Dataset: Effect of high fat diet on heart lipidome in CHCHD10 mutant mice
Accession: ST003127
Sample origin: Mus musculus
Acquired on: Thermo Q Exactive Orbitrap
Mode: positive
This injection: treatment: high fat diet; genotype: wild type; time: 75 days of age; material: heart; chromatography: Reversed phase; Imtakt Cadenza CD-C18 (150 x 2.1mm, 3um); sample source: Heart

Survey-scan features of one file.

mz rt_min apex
686.5551 17.43 1.5e7
834.5985 17.46 1.8e8
717.5894 17.46 4.5e7
752.6060 17.46 2.5e7
766.5726 17.48 9.7e8
792.5540 17.48 4.5e7
629.5493 17.48 4.3e7
906.6048 17.48 3.7e7
889.5783 17.48 2.0e7
746.5686 17.50 4.6e7
792.5882 17.58 7.0e8
804.5874 17.58 1.1e7
796.5829 17.60 1.6e8
716.5215 17.62 1.2e8
822.5985 17.64 3.7e7
770.5083 17.66 1.8e7
743.6053 17.68 8.0e6
748.5266 17.69 1.5e9
607.5078 17.69 1.1e7
838.5574 17.71 5.9e7
778.5357 17.71 3.2e7
742.5378 17.73 1.3e8
774.5417 17.79 6.9e8
814.5576 17.79 1.9e7
768.5886 17.81 2.2e8
796.5253 17.81 1.2e7
794.6040 17.83 2.8e8
742.5732 17.83 2.4e8
798.5990 17.83 2.2e7
804.5880 17.83 1.8e7
772.5838 17.85 9.4e7
810.5993 17.89 4.7e8
860.6146 17.89 2.3e7
820.6206 17.89 1.4e7
857.5836 17.91 1.6e7
834.5169 17.92 3.9e7
834.5334 17.92 3.7e7
834.5993 17.96 6.6e9
856.5807 17.98 2.9e7
766.5369 18.00 1.7e8
536.1645 18.00 1.6e7
629.5479 18.00 7.9e6
550.6273 18.04 8.2e6
792.5527 18.06 2.2e8
711.5651 18.06 9.3e7
792.5885 18.13 2.2e8
744.5887 18.13 7.4e7
770.6035 18.15 3.7e7
862.6299 18.15 8.3e6
746.5087 18.15 7.9e6
724.5267 18.17 3.1e8
754.5367 18.17 1.8e7
822.5989 18.19 1.8e7
818.6041 18.19 1.6e7
756.5495 18.19 1.1e7
734.5684 18.21 1.5e9
840.5729 18.21 2.9e7
772.5236 18.21 7.8e6
750.5422 18.23 3.4e8
782.5657 18.25 2.2e7
760.5837 18.29 4.3e9
776.5571 18.29 4.0e7
731.6051 18.31 3.5e8
513.5364 18.31 7.7e7
531.5470 18.31 4.4e7
783.5693 18.31 9.3e6
810.5991 18.38 6.4e9
832.5803 18.40 2.0e7
836.6140 18.46 1.1e9
768.5527 18.48 2.0e7
818.5677 18.50 1.4e7
792.5525 18.54 3.1e9
757.6208 18.54 1.0e8
700.5264 18.54 3.1e7
762.5422 18.54 2.5e7
752.5578 18.54 2.2e7
778.5715 18.54 7.9e6
651.5340 18.55 4.5e7
814.5338 18.55 1.8e7
820.5807 18.55 8.5e6
792.4910 18.57 1.3e7
726.5426 18.59 2.4e7
790.5580 18.59 2.0e7
818.6035 18.63 1.1e8
786.5995 18.67 5.9e9
794.6028 18.67 7.3e7
605.5491 18.67 1.0e7
848.6145 18.75 4.5e7
750.5421 18.76 1.8e8
808.5800 18.76 3.3e7
824.6149 18.80 1.1e7
718.5369 18.82 4.4e7
776.5576 18.82 4.0e7
682.5390 18.82 1.6e7
862.6299 18.86 1.1e8
796.6191 18.88 7.3e7
820.6198 18.88 6.7e7
768.5527 18.92 2.7e9
627.5337 18.92 4.4e7
836.6145 18.94 2.2e9
733.6207 18.94 2.3e7
790.5322 18.94 1.9e7
738.5431 18.94 7.8e6
794.5678 18.98 1.9e8
836.5485 18.98 1.4e7
748.5836 18.99 1.9e7
812.6147 19.01 1.3e9
718.5732 19.01 4.3e7
790.6097 19.01 2.2e7
774.5992 19.05 1.2e8
744.5886 19.07 1.6e8
794.6044 19.07 1.4e8
792.6255 19.09 9.8e6
745.6208 19.11 1.0e8
824.6143 19.11 9.4e7
850.6294 19.13 1.6e7
766.5349 19.13 9.4e6
744.5532 19.17 5.4e8
802.5731 19.17 2.7e7
538.5188 19.17 2.2e7
603.5344 19.17 1.3e7
520.5082 19.19 3.8e7
806.5676 19.19 2.1e7
782.5672 19.19 1.5e7
776.5577 19.22 1.7e9
720.5891 19.22 6.8e7
746.6044 19.24 1.5e8
752.5577 19.24 1.3e8
771.6369 19.24 4.2e7
658.5394 19.24 2.8e7
635.5386 19.24 1.1e7
798.5390 19.28 2.0e7
796.6192 19.30 6.0e7
684.5552 19.30 1.7e7
800.6145 19.32 8.9e7
610.1833 19.32 3.0e7
770.6048 19.34 4.2e7
822.6351 19.34 3.2e7
860.6120 19.34 7.5e6
838.6301 19.36 1.4e9
862.6297 19.36 4.6e7
546.5238 19.36 1.2e7
564.5341 19.36 9.9e6
820.5831 19.38 8.5e6
794.5680 19.42 1.3e9
337.2730 19.42 1.9e7
608.5243 19.42 7.7e6
653.5495 19.43 1.8e7
816.5500 19.43 1.7e7
766.6101 19.43 1.3e7
770.5682 19.49 7.5e7
864.6449 19.49 2.7e7
820.6192 19.53 3.6e7
772.6200 19.53 3.2e7
634.5395 19.55 1.3e8
1187.7484 19.55 1.1e8
782.5675 19.55 2.5e7
850.6294 19.55 1.9e7
617.5127 19.55 1.6e7
663.4524 19.57 2.1e8
764.5727 19.57 9.9e7
599.5025 19.57 6.0e7
750.5581 19.57 4.1e7
680.4791 19.57 3.7e7
1169.7375 19.57 3.5e7
752.5578 19.59 5.1e8
702.5421 19.59 2.7e7
762.5995 19.61 5.6e8
778.5733 19.63 2.4e8
788.6148 19.68 4.1e9
742.6109 19.72 7.6e6
759.6362 19.74 6.8e8
536.6120 19.78 2.3e7
796.5830 19.80 1.5e8
811.6665 19.80 1.2e8
814.6299 19.82 8.8e8
755.5772 19.82 1.1e7
820.5826 19.82 1.0e7
780.5890 19.84 3.5e7
728.5575 19.86 1.3e8
790.5749 19.86 7.5e6
785.6519 19.88 1.9e8
658.5394 19.88 3.5e7
660.5551 19.88 1.2e7
515.4123 19.88 8.0e6
537.5346 19.91 7.4e7
684.5550 19.91 5.1e7
638.6549 19.91 1.8e7
822.6341 19.93 1.5e7
852.6456 19.95 7.8e6
844.6431 19.99 1.1e7
778.5735 20.03 1.4e8
800.5547 20.03 1.5e7
720.5529 20.07 7.9e6
746.5685 20.13 8.2e7
824.6504 20.15 1.7e7
864.6458 20.15 1.2e7
848.6506 20.15 1.1e7
831.6931 20.17 4.5e7
776.6150 20.20 8.4e6
802.6301 20.22 8.0e7
684.2018 20.22 6.8e7
761.6515 20.22 2.5e7
772.5840 20.22 1.8e7
840.6453 20.24 3.0e7
634.5396 20.24 2.2e7
746.6044 20.24 1.3e7
866.6608 20.24 9.3e6
805.6767 20.26 1.9e7
772.6205 20.26 1.4e7
665.5104 20.26 1.3e7
813.6820 20.26 9.1e6
794.6411 20.26 8.3e6
660.5552 20.28 9.1e7
1189.7640 20.30 2.1e7
584.5242 20.30 9.7e6
643.5287 20.30 8.1e6
773.6522 20.32 3.2e8
686.5706 20.32 6.1e7
830.6043 20.32 1.1e7
795.6366 20.32 1.0e7
828.6466 20.36 8.2e6
804.5885 20.40 1.5e8
780.5888 20.40 1.1e8
799.6673 20.42 8.7e7
748.6204 20.42 3.7e7
826.5704 20.42 1.1e7
802.5715 20.44 1.0e7
824.6508 20.46 9.5e6
548.5395 20.50 1.3e8
566.5500 20.50 1.1e8
1154.0744 20.50 8.4e6
631.4690 20.50 8.1e6
610.5398 20.52 1.4e8
615.4950 20.52 3.2e7
588.5318 20.52 2.6e7
575.5024 20.52 2.2e7
313.2730 20.52 1.2e7
636.5554 20.55 4.6e8
601.5181 20.55 4.6e7
619.5288 20.55 2.7e7
337.2730 20.55 2.6e7
657.4842 20.55 2.3e7
339.2887 20.55 2.2e7
641.5101 20.57 9.2e7
782.6017 20.59 1.7e7
718.6097 20.61 1.5e7
592.5657 20.63 4.5e7
574.5551 20.63 4.5e7
614.5476 20.63 1.4e7
660.5553 20.65 1.1e7
686.5708 20.67 2.5e7
816.6459 20.69 1.8e8
838.6285 20.69 1.1e7
704.5579 20.69 8.7e6
780.5892 20.71 6.0e7
835.6642 20.71 3.8e7
730.5734 20.71 1.9e7
807.6076 20.71 9.2e6
813.6829 20.73 5.1e8
790.6305 20.73 6.7e7
662.5709 20.79 2.4e7
570.5464 20.81 2.5e7
787.6679 20.83 1.0e9
605.5837 20.83 8.4e7
346.3327 20.83 1.1e7
299.2575 20.83 9.0e6
809.6492 20.85 7.3e7
825.6227 20.85 9.6e6
756.5894 20.92 1.8e7
842.6614 20.94 1.2e7
686.5711 21.02 5.7e7
691.5262 21.02 2.1e7
758.2207 21.06 3.6e7
562.5553 21.06 1.8e7
580.5657 21.06 1.6e7
564.6437 21.06 1.4e7
806.6042 21.06 9.1e6
667.5264 21.06 7.4e6
688.5861 21.08 5.1e7
693.5414 21.08 1.8e7
774.6000 21.08 9.6e6
565.5662 21.12 5.4e7
666.6863 21.12 1.5e7
606.5818 21.16 8.9e6
789.6824 21.24 1.2e7
823.6646 21.28 2.5e7
801.6830 21.30 1.8e8
591.4952 21.32 8.2e6
714.6020 21.32 7.6e6
662.5706 21.34 8.7e7
667.5259 21.34 2.5e7
586.5398 21.34 1.5e7
551.5026 21.34 7.9e6
612.5554 21.36 1.5e8
617.5105 21.36 4.5e7
577.5181 21.36 3.9e7
313.2730 21.36 2.3e7
688.5861 21.36 2.3e7
633.4848 21.36 9.5e6
808.6195 21.38 8.7e6
638.5709 21.40 3.2e8
339.2887 21.40 6.3e7
603.5336 21.40 5.0e7
621.5443 21.40 1.1e7
643.5257 21.42 7.5e7
659.4999 21.42 1.6e7
698.2536 21.42 7.8e6
664.5862 21.50 7.6e7
669.5414 21.50 2.1e7
1084.8583 21.50 8.9e6
629.5495 21.50 8.4e6
594.5813 21.54 1.2e8
616.5630 21.54 3.1e7
576.5708 21.55 1.2e8
646.6121 21.55 1.9e7
628.6018 21.55 1.4e7
341.3043 21.55 8.2e6
337.2730 21.55 7.8e6
620.5967 21.63 4.4e7
602.5861 21.63 3.5e7
642.5787 21.63 1.5e7
688.5863 21.65 1.2e7
832.2385 21.67 1.1e7
833.2393 21.67 9.7e6
815.6987 21.69 2.4e8
837.6798 21.69 3.2e7
608.5972 21.93 3.2e7
590.5868 21.93 2.9e7
630.5790 21.93 1.4e7
690.6023 21.93 1.3e7
772.2729 21.95 1.1e7
634.6128 21.99 1.9e7
616.6021 21.99 1.5e7
656.5944 21.99 8.2e6
592.6751 22.03 2.5e7
593.5977 22.03 1.2e7
671.5572 22.11 1.7e7
666.6021 22.13 6.5e7
614.5712 22.13 1.6e7
631.5650 22.13 9.6e6
579.5342 22.13 7.7e6
640.5867 22.15 1.1e8
645.5418 22.15 3.1e7
605.5496 22.15 2.6e7
339.2888 22.15 1.5e7
341.3044 22.15 1.4e7
670.6095 22.17 1.7e7
648.6277 22.19 6.0e7
630.6174 22.19 4.3e7
692.6176 22.21 1.4e7
622.6125 22.25 1.3e8
604.6020 22.25 1.2e8
644.5940 22.25 2.8e7
846.2911 22.32 1.0e7
727.5648 22.36 3.4e7
744.5912 22.38 4.3e7
814.6693 22.46 6.5e8
647.5008 22.46 3.8e7
797.6426 22.48 8.8e6
668.6536 22.48 8.2e6
636.6279 22.52 8.2e7
618.6172 22.52 6.7e7
647.4576 22.54 2.6e8
623.5023 22.54 2.0e7
573.4870 22.56 1.2e7
798.6417 22.56 9.2e6
602.5113 22.60 1.1e7
599.5028 22.62 7.7e8
694.6332 22.64 1.4e7
668.6176 22.67 1.9e7
625.5180 22.69 4.8e7
642.6026 22.69 8.4e6
650.6436 22.75 7.1e7
632.6331 22.75 5.5e7
601.5172 22.85 1.7e8
627.5336 22.87 6.1e7
853.6806 23.04 8.2e6
882.7315 23.06 5.0e7
645.4869 23.06 2.4e7
839.6644 23.06 2.3e7
868.7157 23.06 1.4e7
591.4403 23.06 1.3e7
441.2994 23.06 1.1e7
777.6167 23.06 1.1e7
399.2523 23.06 1.1e7
812.6536 23.08 2.2e9
795.6277 23.08 1.1e9
855.6815 23.08 3.3e7
713.5492 23.08 2.6e7
603.4399 23.08 2.0e7
535.3775 23.08 1.9e7
467.3150 23.08 1.8e7
840.6844 23.08 1.8e7
577.4246 23.08 1.6e7
509.3623 23.08 1.3e7
523.3780 23.08 1.3e7
854.7028 23.08 1.2e7
455.3148 23.08 1.1e7
659.5024 23.08 1.0e7
